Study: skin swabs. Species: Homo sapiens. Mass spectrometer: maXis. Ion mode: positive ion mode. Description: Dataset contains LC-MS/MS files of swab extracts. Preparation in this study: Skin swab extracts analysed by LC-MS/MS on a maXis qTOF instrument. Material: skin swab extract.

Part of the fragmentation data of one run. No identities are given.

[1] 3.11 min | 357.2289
m/z Intensity
89.0615 999
103.0385 564
133.0867 558
144.0648 288
151.1044 291
166.0865 353
171.0287 288
210.1137 335
221.1095 273
222.1402 288
340.2096 488
340.7031 344
351.1961 405
351.2236 461

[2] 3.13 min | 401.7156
m/z Intensity
89.0574 310
133.0866 725
177.1153 308
211.0921 178
228.1208 192
232.1007 192
305.1517 282
350.2117 196
382.2259 257
391.2369 232
393.2099 999
393.7218 462
394.2281 230
394.2612 211

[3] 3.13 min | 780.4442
m/z Intensity
129.1014 286
133.0866 999
134.0949 297
219.1263 297
262.1597 299
306.1833 501
317.1731 284
438.2696 284
482.2960 495
681.2217 308
763.4415 586
764.4557 782
765.4475 501
777.3622 313

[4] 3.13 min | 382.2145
m/z Intensity
89.0609 958
133.0863 683
139.0740 119
177.1122 463
188.0997 117
199.0926 114
207.1191 125
210.1183 133
219.1206 134
305.1591 151
309.1971 134
362.7252 159
373.2126 999
373.7077 225

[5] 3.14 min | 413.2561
m/z Intensity
133.0893 315
147.1027 221
208.1357 212
226.1075 262
228.1219 999
233.0684 203
248.1128 272
268.1265 200
295.1547 253
380.1944 242
392.1828 414
393.2263 262
395.0576 205
398.2467 262

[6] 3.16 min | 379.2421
m/z Intensity
80.0549 122
89.0594 613
105.0734 107
133.0865 999
177.1142 677
178.1127 112
189.0420 108
221.1373 406
232.1249 232
243.1451 247
265.1648 262
299.0365 119
362.2190 531
370.7401 205

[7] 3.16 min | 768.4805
m/z Intensity
89.0625 763
101.0727 894
131.0711 999
148.0593 723
159.1032 804
200.1473 715
250.1230 780
254.1471 747
274.0908 788
362.1859 829
400.2424 861
506.8105 739
653.3370 739
766.4594 739

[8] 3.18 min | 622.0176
m/z Intensity
167.0809 41
227.9281 39
269.9362 58
289.9432 70
329.9589 48
331.9536 42
349.9576 42
351.9720 39
393.9686 73
417.9825 47
567.2712 54
613.3363 56
619.2923 65
622.0267 999

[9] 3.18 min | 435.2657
m/z Intensity
89.0587 413
97.0661 228
177.1161 277
206.1108 236
228.1204 999
246.1068 228
292.1894 244
325.1389 348
338.7017 228
341.1963 247
419.7647 239
420.2553 233
424.2523 391
428.2600 323

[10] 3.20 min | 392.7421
m/z Intensity
89.0610 857
131.0724 198
133.0866 999
151.0950 94
177.1109 450
199.1226 209
207.1255 76
210.1159 88
221.1405 240
222.1409 74
243.1548 220
265.1618 112
384.2357 506
391.2072 93

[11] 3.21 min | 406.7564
m/z Intensity
89.0634 227
130.0458 120
133.0859 710
149.0574 237
177.1129 814
178.1205 142
209.1259 187
210.1232 217
221.1437 176
234.8594 119
298.1565 126
395.7876 127
404.2098 125
405.2436 999

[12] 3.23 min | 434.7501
m/z Intensity
89.0621 598
90.0626 364
111.0448 302
113.0599 421
133.0846 999
135.0961 229
199.0912 234
219.1222 249
228.1198 569
306.1963 300
395.7117 229
426.2455 254
426.2844 282
427.2492 232

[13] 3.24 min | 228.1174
m/z Intensity
99.0807 55
101.9384 28
125.0991 146
188.0981 109
211.1971 109
228.1202 999

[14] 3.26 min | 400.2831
m/z Intensity
133.0859 116
147.0937 101
173.1176 112
177.1058 158
205.1542 105
213.1068 121
218.1216 126
250.1748 144
263.1837 157
325.1858 123
337.7013 112
383.2626 999
384.2331 122
398.2165 155

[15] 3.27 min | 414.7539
m/z Intensity
89.0592 501
103.0425 241
133.0847 819
147.0898 164
177.1118 999
199.1234 166
221.1363 225
228.1199 166
237.0712 179
265.1607 503
336.0541 202
362.2114 200
397.1779 223
406.2498 234

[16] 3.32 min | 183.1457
m/z Intensity
85.0636 45
112.9814 71
141.9600 263
156.1401 999
157.1440 132
158.1439 54
159.9722 91

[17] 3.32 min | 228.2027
m/z Intensity
149.0613 193
156.1400 209
164.9149 143
175.1152 250
183.1479 999
184.1656 217
205.1197 118
211.1325 215
212.1104 102
225.1330 160

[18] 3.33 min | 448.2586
m/z Intensity
89.0620 103
133.0856 88
149.0259 61
193.0490 999
193.0901 63
194.0512 235
237.0740 304
281.0962 62
428.7741 91
429.7865 68
431.1921 480
432.1932 116
439.2443 71
439.7467 92

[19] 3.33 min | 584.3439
m/z Intensity
89.0633 491
95.0419 478
183.1142 403
239.1521 889
356.1613 451
482.0962 469
495.1678 478
539.2993 425
566.8414 394
567.8514 780
576.3400 464
578.3199 999
578.8148 486
582.8297 403

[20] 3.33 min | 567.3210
m/z Intensity
133.0901 371
169.1446 505
220.1028 523
325.2458 376
382.1616 395
461.2378 419
468.9389 428
516.2714 447
546.2668 414
548.2511 404
564.3389 909
565.3320 999
565.5612 461
565.7176 528

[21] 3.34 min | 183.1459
m/z Intensity
97.9678 49
97.9809 49
113.9639 79
115.9797 52
141.9618 232
143.0871 124
156.1390 921
157.1486 41
159.9444 49
159.9719 236
161.1006 102
183.1481 999

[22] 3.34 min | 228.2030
m/z Intensity
111.1135 794
146.9617 453
183.1535 907
213.9342 744
228.2039 999

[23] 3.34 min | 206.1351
m/z Intensity
95.0485 19
102.0579 93
124.0892 35
159.1139 31
170.1233 31
171.0797 24
178.0787 23
188.1302 129
201.9367 23
206.1384 999

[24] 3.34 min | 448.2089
m/z Intensity
87.0412 167
89.0605 654
102.0685 102
133.0847 999
177.1104 616
193.0497 680
199.1282 151
221.1364 421
237.0766 353
239.1510 110
243.1487 130
265.1629 155
431.1910 303
448.2095 304

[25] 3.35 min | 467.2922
m/z Intensity
89.0604 392
102.0666 151
133.0872 999
168.1111 153
177.1124 631
210.1122 144
221.1422 252
265.1636 194
276.1514 172
287.1773 145
450.2802 342
458.7923 840
459.2878 343
461.2721 447

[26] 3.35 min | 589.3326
m/z Intensity
113.0556 400
133.0883 904
177.1137 999
185.1354 345
206.1367 501
228.0307 335
243.1173 366
371.2317 721
382.7194 339
393.2603 393
468.7594 369
523.7231 352
528.7174 342
569.3105 369

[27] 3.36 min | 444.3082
m/z Intensity
103.0360 391
103.0765 237
131.0686 173
133.0870 358
147.1016 372
151.0927 145
191.1286 342
193.0546 154
221.1380 163
317.1302 157
325.2177 149
427.2890 999
427.8871 159
428.2903 397

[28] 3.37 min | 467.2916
m/z Intensity
89.0617 514
124.0858 205
133.0866 999
177.1118 614
221.1402 312
232.1234 183
254.1468 248
448.2528 197
450.2757 277
450.7802 185
458.7915 292
459.2885 460
461.2641 329
464.0949 236

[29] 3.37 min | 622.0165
m/z Intensity
89.0590 647
133.0899 573
155.0693 478
177.1121 393
331.1782 277
331.9525 285
369.2146 287
413.9706 293
475.9995 336
540.0109 433
611.3588 920
611.8696 606
619.8683 999
620.3754 362

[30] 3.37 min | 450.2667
m/z Intensity
89.0601 645
103.0407 300
120.0836 198
133.0885 802
134.0886 279
155.0967 192
177.1151 999
199.1263 232
219.0527 190
222.1411 232
237.0763 289
249.0419 192
428.2303 194
436.1926 192

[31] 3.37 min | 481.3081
m/z Intensity
133.0894 999
177.1172 379
221.1370 512
223.1583 387
261.1081 383
272.8451 375
349.1570 429
381.1268 366
425.2216 462
437.7768 391
447.2719 420
464.8980 404
474.2066 395
479.7479 903

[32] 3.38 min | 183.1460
m/z Intensity
97.9712 724
113.0106 200
114.9633 121
125.0759 144
128.9398 187
141.9598 999
143.0986 234
155.1049 203
155.9746 180
156.1345 182
159.9680 644
161.1007 421
161.9722 190
183.1497 406

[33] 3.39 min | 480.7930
m/z Intensity
80.0547 71
89.0611 544
107.0702 68
133.0866 999
175.1006 71
177.1136 518
221.1416 248
265.1646 105
309.1968 81
371.2287 66
432.2796 67
472.2992 108
473.2916 76
478.2325 73

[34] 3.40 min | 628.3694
m/z Intensity
95.0469 249
133.0825 360
177.1129 297
187.1111 200
195.1294 193
201.1268 220
221.1329 190
287.1476 197
481.2624 207
611.8497 431
619.8693 999
622.3458 504
623.3610 223
625.3328 256

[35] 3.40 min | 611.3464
m/z Intensity
89.0610 232
133.0881 640
136.0627 220
151.1007 230
177.1180 312
287.1526 206
327.2294 270
371.2283 500
413.2386 277
426.7325 225
600.8469 223
605.7355 263
609.3405 235
611.3521 999

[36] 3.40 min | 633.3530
m/z Intensity
87.0436 199
89.0621 999
133.0861 746
177.1120 375
243.1278 341
283.1758 401
327.1989 358
331.1731 239
349.1846 359
415.2524 303
419.2248 227
437.2392 232
622.3469 227
622.8245 224

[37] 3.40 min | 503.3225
m/z Intensity
133.0875 999
134.0884 370
170.1136 250
177.1190 449
179.1146 370
186.1478 293
199.1799 309
275.0170 257
294.1711 327
322.2053 263
482.8460 247
485.2816 358
486.3045 250
503.3250 333

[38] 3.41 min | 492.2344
m/z Intensity
89.0615 214
133.0870 319
175.0982 79
177.1125 171
178.1146 71
193.0500 999
194.0598 106
221.1383 67
237.0761 407
475.2176 681
476.2163 135
481.3023 68
483.2782 202
483.7811 136

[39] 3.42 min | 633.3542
m/z Intensity
89.0630 527
131.0701 457
133.0852 999
177.1157 859
195.1289 359
239.1464 597
260.1752 302
350.1815 350
415.2484 305
477.2249 433
547.3405 469
615.3388 350
623.1317 366
630.8579 835

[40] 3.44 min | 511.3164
m/z Intensity
89.0603 372
133.0867 999
177.1132 510
178.1128 90
188.1071 90
221.1400 145
265.1596 110
295.6910 97
317.7086 90
393.2437 97
494.2982 337
502.8147 371
503.3247 132
505.2781 163

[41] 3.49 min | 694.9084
m/z Intensity
89.0593 428
133.0829 709
177.1082 699
239.1502 706
283.1817 437
437.2369 359
477.3056 394
481.2582 446
685.8943 471
686.4266 503
686.8988 999
688.3935 534
692.2028 428
692.4106 415

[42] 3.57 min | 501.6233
m/z Intensity
89.0601 925
121.0911 407
133.0868 999
177.1119 363
223.1379 422
261.1259 422
265.1253 348
265.1652 414
371.2369 396
372.2307 340
465.2767 377
474.9155 318
481.2781 462
487.3007 326

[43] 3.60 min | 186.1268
m/z Intensity
99.0680 221
127.0959 189
141.0525 174
145.1039 575
163.1147 999
164.1174 172
167.0777 155
186.1283 781

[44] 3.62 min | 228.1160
m/z Intensity
131.9312 999
185.9788 347

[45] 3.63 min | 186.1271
m/z Intensity
93.0679 156
131.1223 118
140.0696 111
141.0864 86
145.1076 205
145.9297 106
161.9239 103
163.1146 722
163.9389 333
164.1181 94
167.1133 195
168.1201 128
176.9741 91
186.1294 999

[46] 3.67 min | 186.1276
m/z Intensity
93.0353 106
125.0520 111
127.0911 151
143.9661 87
145.1032 488
146.1040 119
162.1022 104
163.1166 806
163.9420 89
164.1164 240
167.1083 220
181.1158 91
181.9486 77
186.1288 999

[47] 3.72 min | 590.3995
m/z Intensity
133.0845 806
136.0789 348
147.1024 337
157.0826 375
159.0817 424
215.1388 378
300.0846 352
307.2155 492
369.1437 337
412.2487 352
497.3300 367
515.3393 405
551.3123 549
573.3806 999

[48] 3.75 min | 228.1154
m/z Intensity
97.0100 589
135.1408 859
145.9301 999
194.1517 619
211.1325 500
212.1637 819

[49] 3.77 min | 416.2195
m/z Intensity
174.1368 113
191.1109 999
216.9807 196
219.1066 182
237.1174 164
238.1150 184
316.1469 151
333.1223 143
345.1675 270
351.0748 113
369.1914 123
386.8260 137
412.2426 210
414.2124 244

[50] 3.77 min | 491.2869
m/z Intensity
89.0645 409
133.0854 675
134.0889 276
177.0843 348
177.1128 999
178.1126 312
199.1254 429
221.1480 358
223.1512 286
228.1190 353
334.2094 294
371.2130 304
377.2215 273
414.1045 365

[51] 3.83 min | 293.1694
m/z Intensity
122.0823 46
147.0835 46
160.1043 41
219.1750 92
229.1561 265
247.1692 999
248.1731 187
257.1534 57
275.1625 124
276.1673 61
288.1982 60
293.1734 427

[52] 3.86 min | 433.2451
m/z Intensity
91.0684 176
110.0339 156
121.1007 112
133.0953 121
141.0676 110
177.1153 174
193.0490 342
221.1802 110
228.1211 999
229.1208 265
257.0636 124
312.2292 147
415.2420 171
425.2784 135

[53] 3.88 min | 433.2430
m/z Intensity
133.0860 131
187.0771 109
190.1277 166
221.1361 236
228.1226 999
254.1389 117
258.1177 166
261.1309 93
267.0824 131
280.1490 101
286.1019 110
321.1191 104
393.2086 127
414.2276 118

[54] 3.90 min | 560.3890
m/z Intensity
90.0611 521
103.0778 570
147.0668 467
205.1406 456
213.1698 641
263.1959 581
373.1555 505
398.2567 597
515.9182 451
521.5023 532
543.3658 999
544.3735 755
555.0771 733
558.3750 652

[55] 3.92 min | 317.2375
m/z Intensity
137.1348 126
173.0908 160
198.1865 999
199.1866 207
219.1425 92
255.2035 85
265.0738 161
272.0983 101
273.2246 125
299.2171 79
310.1684 110
315.1609 110
315.1898 87
317.2412 736

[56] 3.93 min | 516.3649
m/z Intensity
87.0413 407
129.0884 380
133.0862 517
149.0206 358
177.1140 535
193.0525 999
219.1160 385
254.1416 393
264.1900 424
307.2212 447
308.2084 482
473.2674 398
500.3506 429
514.3575 690

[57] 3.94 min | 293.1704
m/z Intensity
91.0592 173
159.0763 201
160.0880 175
164.0353 227
165.1283 203
187.1550 276
201.1594 311
203.0403 177
215.1462 235
229.1613 489
247.1709 999
248.1709 165
277.1671 179
291.1570 321

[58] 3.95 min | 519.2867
m/z Intensity
89.0605 467
193.0514 999
195.0991 780
206.1466 561
208.1335 538
228.1214 958
281.0997 952
300.1730 615
406.1318 467
475.7310 544
499.3505 526
511.2849 650
516.3608 491
519.2903 780

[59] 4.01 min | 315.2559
m/z Intensity
149.0424 195
157.1037 197
169.1001 147
171.1134 151
171.1434 204
201.1250 139
209.1343 218
211.1899 153
212.2033 999
213.2012 260
237.1850 151
252.1804 160
273.0553 155
313.1914 151

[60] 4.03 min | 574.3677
m/z Intensity
133.0931 406
176.1049 726
177.1107 721
193.0513 932
205.1080 386
251.1201 406
263.1464 423
267.1626 448
280.1365 456
395.1954 999
569.1437 518
569.4805 477
569.8134 402
572.4843 386

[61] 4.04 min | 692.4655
m/z Intensity
87.0465 742
103.0767 999
133.0847 773
169.1325 553
175.0929 616
177.1097 962
222.1452 635
293.2032 566
394.2708 559
495.2195 572
565.0231 559
663.6899 666
676.4666 767
690.4557 943

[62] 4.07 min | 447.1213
m/z Intensity
156.0562 190
161.0203 187
193.0497 802
237.0791 999
273.1525 252
277.1799 211
307.1726 209
385.0955 221
403.1131 346
429.1216 362
430.2428 171
431.1309 238
445.2124 202
445.2703 257

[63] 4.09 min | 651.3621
m/z Intensity
129.0997 268
133.0845 509
155.1007 297
187.0739 317
193.0496 999
219.1308 353
281.1064 741
290.1907 290
335.2191 300
372.1991 330
547.5242 281
584.3118 313
634.8677 327
645.8367 284

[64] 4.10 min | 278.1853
m/z Intensity
91.0551 158
105.0700 211
117.0710 253
155.0855 123
178.0777 140
179.0831 94
191.0862 318
192.0923 80
204.0918 102
205.1009 128
218.1093 220
219.1138 59
233.1322 999
234.1355 179

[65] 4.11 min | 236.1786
m/z Intensity
97.0669 153
141.1067 173
171.1132 999
180.0293 243
183.1653 195
226.2133 135

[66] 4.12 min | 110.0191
m/z Intensity
78.0012 274
86.9941 100
90.9879 316
99.0136 312
110.0206 999

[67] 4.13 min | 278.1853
m/z Intensity
91.0532 138
117.0708 242
149.0252 105
155.0830 105
165.0928 71
178.0812 110
191.0845 345
193.1011 124
203.0825 105
204.0914 124
205.0982 171
233.1316 999
234.1340 319
262.0937 73

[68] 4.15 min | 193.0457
m/z Intensity
125.9638 189
149.0223 999
151.9452 200

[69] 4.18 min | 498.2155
m/z Intensity
89.0634 416
101.0604 373
175.0978 274
193.0569 290
214.1315 392
216.9907 271
241.1209 250
368.9668 280
369.9670 250
437.2117 271
457.1973 999
458.2032 311
475.2036 271
480.1523 293

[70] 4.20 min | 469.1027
m/z Intensity
155.1052 228
171.1142 238
198.0948 195
227.2112 185
251.0454 212
321.2302 154
325.1307 268
329.1786 164
349.2061 162
353.1753 157
405.7981 159
430.9641 187
443.2816 205
469.1077 999

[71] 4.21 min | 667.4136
m/z Intensity
133.0852 254
147.0652 392
159.0852 342
199.1262 430
303.1595 304
315.1349 511
321.1307 311
349.1852 308
370.0820 261
390.0911 311
400.2353 296
460.0909 257
622.0261 999
664.5452 361

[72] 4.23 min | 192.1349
m/z Intensity
80.9482 23
91.0529 26
119.0503 132
120.0510 13
149.0448 27
149.9394 13
174.1057 23
192.1384 999

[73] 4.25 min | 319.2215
m/z Intensity
95.0869 305
132.0770 263
147.1175 519
203.1862 423
226.2196 263
255.2171 581
256.2159 305
273.2247 999
275.1975 269
300.2673 326
301.2151 863
301.2399 370
303.2401 313
319.2232 761

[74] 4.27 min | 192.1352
m/z Intensity
119.0502 155
167.9780 8
173.0379 11
176.0621 13
182.0010 11
186.9860 17
192.1387 999

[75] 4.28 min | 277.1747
m/z Intensity
109.0653 187
111.0804 95
121.1035 189
123.0814 277
123.1150 72
139.1122 237
167.1090 197
173.1337 175
175.1233 71
213.1639 314
231.1739 999
232.1818 276
233.1750 85
259.1772 80

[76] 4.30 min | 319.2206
m/z Intensity
121.1003 318
173.0997 259
216.1914 252
243.2174 326
271.2080 389
273.2193 744
277.1483 248
277.1797 999
278.1859 318
283.1732 333
290.1834 307
298.0783 255
301.2178 348
302.1940 270

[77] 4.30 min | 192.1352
m/z Intensity
119.0470 139
131.9287 112
150.0079 42
192.1373 999

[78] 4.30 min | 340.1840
m/z Intensity
164.1190 243
165.0727 291
178.0554 229
247.1642 269
275.2063 335
278.1804 328
278.2340 299
279.1891 299
299.1606 999
299.1935 243
321.2024 545
321.2198 483
338.2313 376
340.1872 715

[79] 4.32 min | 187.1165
m/z Intensity
96.9630 703
118.9659 422
127.0757 812
133.1062 804
141.9541 468
145.1122 749
145.9431 453
163.1386 609
163.9720 578
164.1105 999
169.1318 703

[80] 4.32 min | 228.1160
m/z Intensity
147.0810 473
187.1233 999
212.0570 381

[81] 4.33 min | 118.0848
m/z Intensity
112.9795 110
118.0867 999

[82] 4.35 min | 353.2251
m/z Intensity
185.0645 513
188.9655 541
210.1352 328
225.1574 404
237.0752 404
245.0812 393
246.2009 360
262.1904 404
271.1983 360
288.2194 355
315.2040 562
335.2213 999
351.2177 519
351.3016 524

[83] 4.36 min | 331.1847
m/z Intensity
145.0644 114
171.0779 96
188.0809 107
203.1056 999
204.1093 89
227.1427 301
229.1188 90
267.1742 173
273.1399 78
285.1880 129
287.2061 106
295.1713 125
313.1774 174
315.1926 93

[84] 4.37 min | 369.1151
m/z Intensity
157.1008 207
186.0622 222
187.0813 330
187.1225 264
192.1034 228
197.1264 357
243.0839 579
259.1164 999
260.1151 231
305.0690 966
319.1424 351
321.2038 330
323.0882 396
324.1983 261

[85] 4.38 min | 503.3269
m/z Intensity
87.0424 575
89.0573 513
117.0786 678
119.0745 472
133.0857 342
159.0958 356
175.1014 589
193.0538 479
203.1789 541
228.1124 999
261.1061 568
267.0730 370
298.0761 643
423.2369 554

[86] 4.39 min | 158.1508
m/z Intensity
116.9773 985
125.0004 999

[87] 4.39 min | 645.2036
m/z Intensity
113.0590 738
189.0388 932
281.1025 912
282.1954 640
362.1737 796
365.1235 999
442.2115 912
478.9804 776
546.3227 640
569.3398 679
607.9790 660
609.2783 669
643.3334 873
643.4274 698

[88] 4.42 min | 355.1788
m/z Intensity
167.1070 858
174.1344 999
195.1087 718
205.1571 540
228.1240 118
261.1910 511
303.1958 407
335.1834 326
339.2221 503
353.2033 340
353.2418 370

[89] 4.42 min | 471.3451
m/z Intensity
101.0617 406
135.1167 211
159.0595 338
171.1101 846
172.1154 228
199.1079 307
226.2144 999
273.2017 211
327.2691 280
372.8058 228
407.9037 266
415.2295 218
432.1904 280
436.7917 348

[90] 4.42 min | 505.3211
m/z Intensity
117.0912 416
133.0949 464
143.0948 464
205.8249 505
249.1366 381
263.0573 416
311.1670 482
316.2071 517
369.1791 529
385.0831 630
481.2669 422
503.2984 464
503.3471 999
503.7639 559

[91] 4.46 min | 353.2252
m/z Intensity
109.1033 186
157.0991 157
183.1190 157
193.1160 192
243.2028 336
244.2029 162
264.1692 173
271.2079 491
289.2160 614
290.2195 251
333.1613 143
335.2195 999
335.2609 167
336.2166 261
